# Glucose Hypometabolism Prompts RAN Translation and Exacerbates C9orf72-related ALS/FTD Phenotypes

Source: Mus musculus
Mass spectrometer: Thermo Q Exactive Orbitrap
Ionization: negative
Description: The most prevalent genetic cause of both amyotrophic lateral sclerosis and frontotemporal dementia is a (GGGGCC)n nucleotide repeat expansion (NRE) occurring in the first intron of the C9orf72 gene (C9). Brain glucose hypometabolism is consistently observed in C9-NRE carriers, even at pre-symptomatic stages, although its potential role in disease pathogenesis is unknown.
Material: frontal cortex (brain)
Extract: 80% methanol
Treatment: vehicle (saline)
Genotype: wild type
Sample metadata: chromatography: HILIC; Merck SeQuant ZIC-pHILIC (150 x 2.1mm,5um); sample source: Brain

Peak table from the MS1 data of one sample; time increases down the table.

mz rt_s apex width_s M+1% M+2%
142.917 662 7.0e4 8 - -
178.815 662 6.4e4 11 - -
796.226 662 5.6e4 12 51 -
364.035 662 4.0e4 8 - -
154.051 662 4.0e4 48 - -
254.078 662 3.8e4 7 - -
214.783 662 3.4e4 6 - -
960.222 662 3.4e4 7 - -
174.829 662 2.9e4 6 - -
113.061 662 2.6e4 19 - -
312.937 662 2.5e4 8 - -
173.957 662 2.4e4 10 - -
982.203 662 2.4e4 5 - -
160.061 662 2.3e4 5 - -
123.902 663 2.9e5 65 - -
75.009 663 2.6e5 129 - -
125.900 663 8.8e4 14 - -
333.049 663 5.5e4 11 - -
89.022 663 4.6e4 14 - -
149.024 663 4.1e4 42 - -
155.035 663 3.5e4 44 - -
288.908 663 3.1e4 6 - -
236.077 663 2.6e4 5 - -
170.082 663 2.5e4 10 - -
87.045 663 2.4e4 14 - -
167.046 663 2.2e4 10 - -
154.947 663 2.1e4 11 - -
100.012 663 2.0e4 8 - -
272.089 664 2.3e5 13 10 -
76.521 664 1.4e5 12 - -
431.091 664 1.1e5 17 - -
159.066 664 9.4e4 20 - -
344.032 664 4.8e4 10 - -
131.090 664 4.7e4 46 - -
367.989 664 4.3e4 8 - -
942.224 664 3.4e4 6 - -
139.051 664 2.4e4 12 - -
135.050 664 2.4e4 18 - -
199.170 664 2.4e4 8 - -
635.142 665 2.9e5 13 22 9
156.912 665 9.4e4 12 - -
920.243 665 5.0e4 7 - -
404.054 665 4.1e4 10 - -
87.020 665 3.7e4 18 - -
651.114 665 3.4e4 5 - -
256.991 665 3.4e4 50 - -
410.050 665 2.8e4 8 - -
138.031 665 2.8e4 10 - -
205.035 665 2.6e4 7 - -
99.045 665 2.5e4 11 - -
182.046 665 2.0e4 10 - -
211.001 667 1.5e5 14 - -
324.093 667 8.9e4 11 - -
127.003 667 5.5e4 12 - -
193.014 667 5.4e4 26 - -
139.040 667 2.8e4 11 - -
481.100 668 1.5e5 8 - -
320.011 668 5.2e4 5 - -
234.033 668 4.7e4 23 - -
256.236 668 2.9e4 6 - -
356.975 669 2.5e5 11 18 -
371.082 669 7.9e4 7 - -
657.124 669 7.3e4 10 - -
497.093 669 7.1e4 8 - -
355.979 669 6.2e4 7 - -
280.103 669 6.0e4 7 - -
299.038 669 4.4e4 14 - -
166.050 669 4.2e4 8 - -
164.035 669 4.0e4 8 - -
475.111 670 1.5e5 8 - -
329.112 670 1.1e5 11 - -
125.900 670 1.0e5 9 - -
244.013 670 4.9e4 12 - -
337.089 670 4.3e4 4 - -
503.161 670 3.8e4 8 - -
379.069 671 9.7e4 9 - -
179.014 671 7.7e4 55 - -
169.087 671 7.1e4 59 - -
374.053 671 6.2e4 12 - -
514.996 671 5.8e4 11 - -
320.062 673 2.6e5 11 - -
293.099 673 1.5e5 9 - -
438.022 673 1.1e5 12 - -
175.041 673 1.1e5 14 - -
236.004 673 1.0e5 12 - -
337.062 673 9.7e4 8 - -
188.056 673 9.3e4 14 - -
129.032 673 7.1e4 15 - -
228.036 673 6.5e4 6 - -
258.061 673 5.6e4 7 - -
137.035 674 1.2e5 57 - -
146.289 674 1.2e5 7 - -
331.055 674 8.4e4 11 - -
121.039 674 7.5e4 24 - -
89.763 674 2.8e4 11 - -
103.003 674 2.6e4 7 - -
375.002 675 2.7e5 8 - -
330.063 675 2.2e5 11 - -
504.090 675 1.9e5 12 - -
330.979 675 1.8e5 19 - -
522.087 675 1.4e5 15 - -
351.078 675 1.2e5 13 - -
349.041 675 1.1e5 18 - -
127.003 675 1.1e5 24 - -
278.002 675 1.0e5 11 - -
357.027 675 8.5e4 11 - -
196.028 675 7.7e4 12 - -
389.012 675 7.6e4 7 - -
357.134 675 3.6e4 15 - -
129.092 675 2.7e4 13 - -
71.014 676 1.9e5 13 - -
74.025 676 1.4e5 27 - -
360.035 676 5.0e4 9 - -
317.057 676 3.4e4 13 - -
351.228 676 3.1e4 7 - -
113.024 677 3.0e5 21 - -
436.023 677 1.6e5 13 - -
174.708 677 1.5e5 13 - -
359.019 677 1.4e5 8 - -
145.805 677 1.3e5 11 - -
419.009 677 9.0e4 9 - -
650.215 677 7.0e4 12 - -
542.074 677 3.7e4 6 - -
100.012 677 2.4e4 11 - -
178.032 679 1.9e5 17 - -
366.040 679 1.2e5 19 - -
257.028 679 9.5e4 9 - -
127.997 679 6.2e4 11 - -
87.766 679 3.2e4 12 - -
300.039 679 2.7e4 20 - -
367.039 679 2.5e4 8 - -
175.039 680 1.8e5 18 - -
634.153 680 1.3e5 9 - -
174.993 680 1.2e5 11 - -
201.021 680 1.1e5 15 - -
663.131 680 8.8e4 6 - -
173.045 680 8.7e4 19 - -
115.076 680 6.0e4 9 - -
100.040 680 5.6e4 9 - -
526.072 680 3.2e4 5 - -
547.120 681 2.6e5 11 21 -
487.099 681 1.5e5 9 - -
153.019 681 5.1e4 11 - -
378.103 681 4.8e4 12 - -
238.020 682 1.5e5 19 - -
265.020 682 7.0e4 9 - -
563.182 682 6.5e4 15 - -
355.979 682 5.9e4 8 - -
102.028 682 5.0e4 37 - -
276.036 682 4.3e4 14 - -
193.014 682 3.9e4 12 - -
256.991 682 2.5e4 5 - -
321.087 683 1.1e5 18 - -
391.032 683 9.7e4 13 - -
392.051 683 4.3e4 14 - -
213.026 683 3.9e4 10 - -
256.236 683 2.0e4 12 - -
301.065 684 2.9e5 8 7 -
330.044 684 2.5e5 6 15 -
393.047 684 1.9e5 21 - -
184.061 684 5.4e4 12 - -
429.057 684 5.3e4 7 - -
620.137 684 4.7e4 5 - -
189.040 684 4.4e4 17 - -
122.025 686 1.7e5 41 - -
766.107 686 1.6e5 13 45 -
125.900 686 1.1e5 24 - -
406.950 686 4.9e4 7 - -
128.073 686 4.3e4 12 - -
99.045 686 3.7e4 11 - -
71.014 687 1.8e5 16 - -
125.024 687 7.2e4 8 - -
441.051 687 6.9e4 7 - -
303.023 687 6.8e4 10 - -
164.071 687 6.0e4 34 - -
503.161 687 5.7e4 12 - -
137.986 687 4.2e4 31 - -
154.012 688 2.1e5 11 - -
372.980 688 1.2e5 11 - -
442.972 688 1.2e5 11 - -
636.199 688 1.1e5 8 - -
440.051 688 7.4e4 8 - -
306.047 688 7.3e4 10 - -
442.069 688 7.2e4 5 - -
316.048 688 6.2e4 6 - -
175.004 688 5.8e4 10 - -
166.050 688 5.0e4 12 - -
131.046 688 4.8e4 7 - -
229.998 688 4.6e4 6 - -
112.012 688 2.3e4 10 - -
266.004 689 2.8e5 10 - -
346.983 689 2.6e5 10 - -
362.077 689 2.6e5 8 - -
239.067 689 1.6e5 14 - -
295.003 689 1.4e5 7 - -
179.047 689 1.3e5 7 - -
310.963 689 9.6e4 10 - -
380.989 689 8.1e4 10 - -
394.098 689 7.8e4 11 - -
343.117 689 6.8e4 7 - -
341.051 689 6.3e4 17 - -
320.079 689 5.9e4 6 - -
372.059 689 5.6e4 4 - -
399.978 689 2.8e4 6 - -
450.958 689 2.8e4 7 - -
241.012 689 2.7e4 12 - -
245.077 689 2.2e4 10 - -
231.135 690 2.3e5 10 - -
418.069 690 2.2e5 11 - -
302.099 690 1.9e5 12 - -
390.070 690 1.5e5 10 - -
141.019 690 8.4e4 11 - -
229.083 690 7.3e4 10 - -
191.056 690 7.1e4 33 - -
312.093 690 6.4e4 16 - -
136.033 690 6.2e4 23 - -
257.078 690 5.7e4 10 - -
138.982 690 5.7e4 13 - -
157.006 690 5.1e4 23 - -
267.072 690 5.0e4 12 - -
275.088 690 4.5e4 6 - -
129.032 690 2.5e4 27 - -
225.061 692 2.8e5 11 - -
379.068 692 1.9e5 13 13 -
386.096 692 1.4e5 8 - -
265.067 692 1.3e5 10 - -
366.108 692 1.1e5 10 - -
364.077 692 1.1e5 11 - -
283.029 692 1.1e5 14 - -
131.823 692 9.4e4 7 - -
314.994 692 9.3e4 8 - -
299.034 692 9.3e4 8 - -
344.968 692 9.2e4 6 - -
378.072 692 7.2e4 8 - -
164.035 692 6.2e4 12 - -
377.011 692 5.3e4 6 - -
230.007 692 5.3e4 8 - -
139.007 692 4.9e4 22 - -
122.033 692 4.5e4 10 - -
280.020 692 3.9e4 7 - -
191.015 692 2.7e4 10 - -
397.079 693 2.4e5 12 - -
207.051 693 1.5e5 37 - -
342.911 693 1.4e5 7 - -
190.951 693 1.3e5 8 - -
247.049 693 1.2e5 16 - -
285.979 693 1.1e5 8 - -
267.939 693 9.5e4 8 - -
189.962 693 9.0e4 7 - -
369.025 693 8.5e4 7 - -
192.988 693 7.3e4 10 - -
190.959 693 7.3e4 7 - -
326.906 693 7.1e4 10 - -
171.066 693 6.9e4 14 - -
278.034 693 6.9e4 22 - -
548.149 693 6.6e4 7 - -
132.239 693 6.4e4 4 - -
321.999 693 5.9e4 7 - -
333.004 693 5.6e4 6 - -
304.060 693 5.4e4 37 - -
264.934 693 5.3e4 6 - -
268.936 693 4.8e4 7 - -
321.022 693 4.7e4 8 - -
580.121 694 2.6e5 8 16 -
239.174 694 1.2e5 12 - -
238.977 694 7.3e4 17 - -
385.030 694 7.1e4 7 - -
210.033 694 6.6e4 22 - -
187.097 694 6.3e4 6 - -
300.996 694 6.0e4 8 - -
344.917 694 5.6e4 6 - -
396.083 694 5.2e4 8 - -
285.072 694 4.4e4 7 - -
112.015 694 3.5e4 36 - -
395.063 695 1.8e5 11 - -
547.083 695 1.4e5 7 - -
161.009 695 1.1e5 31 - -
465.065 695 1.1e5 8 - -
259.056 695 9.2e4 10 - -
428.057 695 6.4e4 8 - -
151.051 695 6.3e4 42 - -
394.067 695 5.7e4 10 - -
360.014 695 5.2e4 7 - -
159.030 695 5.0e4 21 - -
531.078 695 4.7e4 6 - -
215.056 695 4.4e4 23 - -
269.088 695 4.3e4 22 - -
230.022 695 4.1e4 12 - -
230.067 695 3.3e4 20 - -
252.004 696 1.8e5 8 - -
295.031 696 1.5e5 10 - -
463.049 696 1.4e5 8 - -
148.033 696 1.4e5 24 - -
361.007 696 1.2e5 13 - -
142.998 696 1.1e5 6 - -
188.046 696 9.5e4 7 - -
89.023 696 9.4e4 13 - -
203.067 696 7.6e4 8 - -
436.038 696 6.2e4 6 - -
162.041 696 5.3e4 10 - -
447.003 696 5.1e4 6 - -
218.030 696 5.0e4 27 - -
154.087 696 5.0e4 18 - -
415.005 696 4.4e4 5 - -
171.139 696 4.2e4 22 - -
190.007 696 4.0e4 12 - -
407.094 696 3.8e4 6 - -
103.003 696 3.7e4 23 - -
140.071 696 3.7e4 13 - -
294.993 696 3.4e4 21 - -
201.040 696 3.4e4 18 - -
115.051 696 3.3e4 20 - -
326.110 696 3.2e4 10 - -
398.082 696 3.0e4 11 - -
320.075 698 2.6e5 11 14 -
462.102 698 9.9e4 8 - -
305.995 698 9.8e4 17 - -
117.056 698 6.0e4 20 - -
372.970 698 5.2e4 17 - -
273.986 698 4.9e4 6 - -
355.041 698 4.3e4 8 - -
254.078 698 4.1e4 10 - -
217.083 698 3.9e4 12 - -
163.040 698 3.8e4 24 - -
203.056 698 3.2e4 13 - -
173.082 698 3.1e4 18 - -
87.045 698 3.1e4 22 - -
151.026 698 3.0e4 8 - -
155.071 698 2.8e4 16 - -
287.064 699 8.2e4 10 - -
239.017 699 7.1e4 12 - -
414.056 699 7.0e4 7 - -
377.120 699 6.9e4 9 - -
171.102 699 6.7e4 28 - -
128.040 699 4.1e4 9 - -
179.035 699 4.1e4 18 - -
185.056 699 3.8e4 20 - -
119.039 699 3.4e4 15 - -
126.056 699 3.1e4 18 - -
150.056 699 2.9e4 16 - -
144.066 700 2.9e5 11 - -
217.989 700 1.7e5 12 - -
308.098 700 1.7e5 15 - -
243.062 700 1.6e5 15 - -
380.083 700 1.3e5 10 - -
444.031 700 1.2e5 9 - -
141.009 700 8.7e4 10 - -
251.052 700 7.0e4 22 - -
156.912 700 6.9e4 41 - -
123.009 700 6.6e4 97 - -
260.088 700 6.5e4 14 - -
468.129 700 6.5e4 11 - -
141.030 700 6.1e4 22 - -
157.087 700 6.1e4 18 - -
189.053 700 5.6e4 13 - -
147.946 700 5.2e4 16 - -
447.095 700 5.0e4 12 - -
163.024 700 4.8e4 30 - -
585.050 700 4.8e4 6 - -
175.988 700 4.3e4 9 - -
127.999 700 3.6e4 29 - -
171.077 700 3.2e4 24 - -
171.019 700 2.6e4 14 - -
191.010 700 2.5e4 9 - -
221.024 701 1.4e5 61 - -
337.077 701 8.5e4 10 - -
422.049 701 8.3e4 7 - -
237.988 701 6.7e4 12 - -
340.997 701 6.4e4 9 - -
219.978 701 6.2e4 9 - -
101.061 701 5.1e4 34 - -
193.023 701 5.0e4 25 - -
216.062 701 3.8e4 7 - -
257.176 701 3.4e4 22 - -
150.002 701 3.3e4 16 - -
87.020 701 3.2e4 33 - -
152.071 701 3.0e4 12 - -
139.051 701 2.6e4 18 - -
119.069 701 2.1e4 15 - -
112.012 701 1.9e4 7 - -
275.125 702 2.0e5 10 - -
142.016 702 1.7e5 12 - -
125.035 702 5.8e4 34 - -
295.966 702 3.8e4 11 - -
86.025 702 3.6e4 22 - -
138.056 702 3.2e4 22 - -
250.144 702 2.9e4 11 - -
167.046 702 2.7e4 14 - -
199.170 702 2.7e4 13 - -
560.079 704 1.4e5 11 - -
266.088 704 1.0e5 12 - -
99.045 704 8.1e4 10 - -
378.108 704 6.6e4 10 - -
265.019 704 5.1e4 11 - -
558.132 704 4.7e4 6 - -
282.076 704 4.2e4 7 - -
140.021 704 3.5e4 6 - -
301.052 704 3.2e4 15 - -
99.020 704 3.0e4 12 - -
239.140 704 2.6e4 20 - -
